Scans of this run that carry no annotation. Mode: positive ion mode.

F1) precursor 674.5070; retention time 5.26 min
++++ (>50%): m/z 117.091; 175.136; 674.499
+++ (20-50%): m/z 139.052; 178.118; 199.169; 357.151; 406.677; 538.299
++ (5-20%): m/z 651.028

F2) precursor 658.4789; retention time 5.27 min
++++ (>50%): m/z 117.089; 175.134
+++ (20-50%): m/z 101.097; 233.176; 291.215
++ (5-20%): m/z 133.085; 155.101; 234.182; 651.367; 655.324

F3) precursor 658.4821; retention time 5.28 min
++++ (>50%): m/z 117.089; 175.133
+++ (20-50%): m/z 233.173
++ (5-20%): m/z 229.133; 269.210; 291.222; 292.218; 349.257; 407.306; 655.352

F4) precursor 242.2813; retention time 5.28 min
++++ (>50%): m/z 242.284
++ (5-20%): m/z 81.070; 123.100; 135.119; 141.126; 175.032; 184.081; 184.206; 204.967; 226.227

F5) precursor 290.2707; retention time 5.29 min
++++ (>50%): m/z 290.272
++ (5-20%): m/z 171.032; 187.110; 231.092; 242.248; 288.225; 288.251
+ (<5%): m/z 171.004; 226.218; 269.169

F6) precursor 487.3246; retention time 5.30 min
++++ (>50%): m/z 487.323
++ (5-20%): m/z 121.098; 173.138; 301.220; 363.223; 383.155; 401.166; 419.177; 421.138; 485.271

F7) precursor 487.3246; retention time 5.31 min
++++ (>50%): m/z 487.327
++ (5-20%): m/z 227.200; 235.256; 351.219; 353.227; 401.167; 413.264; 426.149; 444.155; 445.282

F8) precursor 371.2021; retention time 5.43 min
++++ (>50%): m/z 371.203
++ (5-20%): m/z 149.100; 173.014; 271.215; 285.218; 308.166; 346.196; 346.221; 355.271; 369.223

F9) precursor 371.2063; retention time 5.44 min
++++ (>50%): m/z 371.204
++ (5-20%): m/z 96.090; 124.015; 195.117; 312.190; 328.209; 329.203; 346.207; 347.211; 369.136

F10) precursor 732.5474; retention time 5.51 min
++++ (>50%): m/z 108.048; 117.090; 124.080; 133.088; 387.204; 673.398; 691.463; 699.392; 715.526; 732.555

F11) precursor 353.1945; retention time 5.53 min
++++ (>50%): m/z 353.195
++ (5-20%): m/z 95.087; 109.097; 151.141; 233.151; 293.176; 351.225
+ (<5%): m/z 121.107; 313.192; 351.176

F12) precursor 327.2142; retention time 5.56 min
++++ (>50%): m/z 327.213
+ (<5%): m/z 91.054; 135.124; 137.043; 146.107; 163.029; 205.064; 225.147; 237.113; 278.106

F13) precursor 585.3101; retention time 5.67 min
++++ (>50%): m/z 534.341; 534.839; 585.310
+++ (20-50%): m/z 199.170; 535.341
++ (5-20%): m/z 177.110; 227.180; 535.844; 582.293; 583.288

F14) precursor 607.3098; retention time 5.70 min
++++ (>50%): m/z 556.351; 556.861; 607.319
+++ (20-50%): m/z 89.057; 210.113; 605.321; 605.354
++ (5-20%): m/z 227.206; 557.360; 577.336

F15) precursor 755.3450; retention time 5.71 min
++++ (>50%): m/z 752.387; 753.365; 755.353
+++ (20-50%): m/z 89.058; 133.084; 751.390
++ (5-20%): m/z 573.297; 693.353; 696.321; 753.483

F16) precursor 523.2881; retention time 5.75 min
++++ (>50%): m/z 523.291
++ (5-20%): m/z 95.085; 117.070; 121.099; 203.180; 343.231; 463.266; 464.269; 465.243; 521.275

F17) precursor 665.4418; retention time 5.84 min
++++ (>50%): m/z 665.448
+++ (20-50%): m/z 663.342
+ (<5%): m/z 133.084; 171.140; 227.185; 547.292; 605.290; 607.309; 623.393; 662.414

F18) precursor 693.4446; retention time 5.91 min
++++ (>50%): m/z 693.436
++ (5-20%): m/z 145.102; 397.252; 515.311; 576.327; 635.336; 637.322; 644.919; 690.438; 691.463

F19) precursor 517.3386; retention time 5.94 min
++++ (>50%): m/z 468.301; 517.336
+++ (20-50%): m/z 515.344
++ (5-20%): m/z 105.068; 166.086; 441.279; 466.328; 468.802; 477.176; 514.303

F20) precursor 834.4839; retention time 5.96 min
++++ (>50%): m/z 737.503
+++ (20-50%): m/z 738.503
++ (5-20%): m/z 89.056; 279.212; 737.436; 739.512
+ (<5%): m/z 133.084; 719.481; 720.488; 779.381

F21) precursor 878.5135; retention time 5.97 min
++++ (>50%): m/z 781.528
+++ (20-50%): m/z 782.535
++ (5-20%): m/z 777.563; 783.540; 861.485
+ (<5%): m/z 131.070; 251.173; 803.577; 875.496; 875.565

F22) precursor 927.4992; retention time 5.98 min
++++ (>50%): m/z 927.495
+++ (20-50%): m/z 826.556; 925.443
++ (5-20%): m/z 133.087; 365.250; 807.543; 825.553; 827.563; 847.606; 848.593

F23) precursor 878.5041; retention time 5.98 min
++++ (>50%): m/z 781.531; 782.534
++ (5-20%): m/z 763.529; 783.531; 803.567
+ (<5%): m/z 777.573; 778.593

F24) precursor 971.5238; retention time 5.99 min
++++ (>50%): m/z 870.587; 971.524
++ (5-20%): m/z 89.058; 869.586; 871.569; 871.601; 891.628; 968.466; 969.574
+ (<5%): m/z 851.544

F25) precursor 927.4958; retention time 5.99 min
++++ (>50%): m/z 927.492
+++ (20-50%): m/z 826.560; 925.442
++ (5-20%): m/z 807.555; 825.555; 827.561; 847.592; 848.608; 867.407; 923.458

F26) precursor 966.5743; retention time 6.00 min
++++ (>50%): m/z 869.588
+++ (20-50%): m/z 870.581
++ (5-20%): m/z 851.560; 871.579
+ (<5%): m/z 385.177; 488.201; 684.581; 837.729; 872.594; 964.480

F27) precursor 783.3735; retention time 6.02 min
++++ (>50%): m/z 781.400; 783.380
+++ (20-50%): m/z 663.343; 721.373; 723.358
++ (5-20%): m/z 87.042; 543.307; 601.337; 602.340; 779.432

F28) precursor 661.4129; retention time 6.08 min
++++ (>50%): m/z 89.058; 659.405
+++ (20-50%): m/z 87.042; 133.084; 177.115; 221.139; 243.159; 265.167; 451.231; 659.907

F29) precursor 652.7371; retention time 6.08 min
++++ (>50%): m/z 89.059; 133.085; 652.730
+++ (20-50%): m/z 85.100; 121.063; 177.111; 210.119; 291.227; 650.753; 651.077

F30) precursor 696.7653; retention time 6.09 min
++++ (>50%): m/z 89.058; 133.085; 177.113; 696.760
+++ (20-50%): m/z 221.139; 495.249; 577.295; 637.329; 694.775; 695.103

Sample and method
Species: Homo sapiens
MS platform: maXis impact HD
Study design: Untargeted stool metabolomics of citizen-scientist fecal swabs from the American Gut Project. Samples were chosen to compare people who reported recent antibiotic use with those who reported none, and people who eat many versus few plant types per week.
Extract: 90% ethanol-water
Material: stool (fecal swab)
Method: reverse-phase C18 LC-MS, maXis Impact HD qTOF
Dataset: American Gut Phase 1 - Metabolomics
